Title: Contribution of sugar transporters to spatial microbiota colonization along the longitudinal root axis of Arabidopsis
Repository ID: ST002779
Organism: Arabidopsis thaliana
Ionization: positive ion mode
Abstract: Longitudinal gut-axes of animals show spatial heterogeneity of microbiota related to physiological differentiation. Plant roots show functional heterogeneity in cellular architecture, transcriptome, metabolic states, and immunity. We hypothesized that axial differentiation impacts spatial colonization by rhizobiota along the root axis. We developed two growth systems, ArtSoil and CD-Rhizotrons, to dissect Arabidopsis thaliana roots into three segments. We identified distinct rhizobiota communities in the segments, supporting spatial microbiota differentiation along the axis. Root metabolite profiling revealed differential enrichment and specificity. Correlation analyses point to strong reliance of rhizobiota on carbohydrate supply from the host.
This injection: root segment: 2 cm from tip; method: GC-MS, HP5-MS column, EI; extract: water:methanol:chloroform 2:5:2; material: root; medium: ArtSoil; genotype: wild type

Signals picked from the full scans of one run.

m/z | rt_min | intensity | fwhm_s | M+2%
205.014 | 8.04 | 3.1e3 | 2 | -
151.042 | 8.04 | 2.5e3 | 2 | -
74.044 | 8.05 | 1.5e4 | 2 | -
131.033 | 8.05 | 1.4e4 | 2 | -
66.019 | 8.05 | 9.4e3 | 2 | -
133.039 | 8.05 | 6.9e3 | 2 | -
132.030 | 8.05 | 6.8e3 | 2 | -
150.050 | 8.05 | 5.4e3 | 2 | -
115.001 | 8.05 | 3.0e3 | 2 | -
173.055 | 8.05 | 1.1e4 | 1 | -
99.035 | 8.05 | 1.0e4 | 2 | -
146.077 | 8.05 | 1.0e4 | 2 | -
100.018 | 8.05 | 4.6e3 | 2 | -
130.058 | 8.05 | 9.9e3 | 2 | -
86.040 | 8.06 | 5.5e3 | 2 | -
100.052 | 8.06 | 2.5e3 | 1 | -
110.018 | 8.08 | 6.0e3 | 2 | -
155.039 | 8.08 | 4.2e3 | 2 | -
185.999 | 8.08 | 5.2e3 | 1 | -
158.005 | 8.08 | 4.7e3 | 1 | -
98.039 | 8.08 | 2.7e3 | 2 | -
71.083 | 8.11 | 2.7e3 | 2 | -
130.064 | 8.13 | 5.5e3 | 14 | -
248.070 | 8.14 | 2.9e3 | 2 | -
180.079 | 8.15 | 1.5e4 | 2 | 5
106.062 | 8.15 | 1.3e4 | 2 | -
117.069 | 8.15 | 1.6e4 | 1 | -
131.083 | 8.15 | 8.8e3 | 1 | -
116.062 | 8.15 | 6.9e3 | 1 | -
103.052 | 8.15 | 2.5e3 | 2 | -
101.038 | 8.16 | 6.2e3 | 1 | -
100.072 | 8.16 | 3.7e3 | 2 | -
89.038 | 8.16 | 3.7e3 | 2 | -
194.069 | 8.19 | 4.3e3 | 1 | -
241.040 | 8.20 | 8.2e3 | 2 | -
210.996 | 8.20 | 4.8e3 | 2 | 9
336.036 | 8.21 | 1.8e4 | 1 | 10
227.026 | 8.21 | 4.3e3 | 2 | -
225.045 | 8.21 | 2.7e3 | 1 | -
71.083 | 8.23 | 3.0e3 | 3 | -
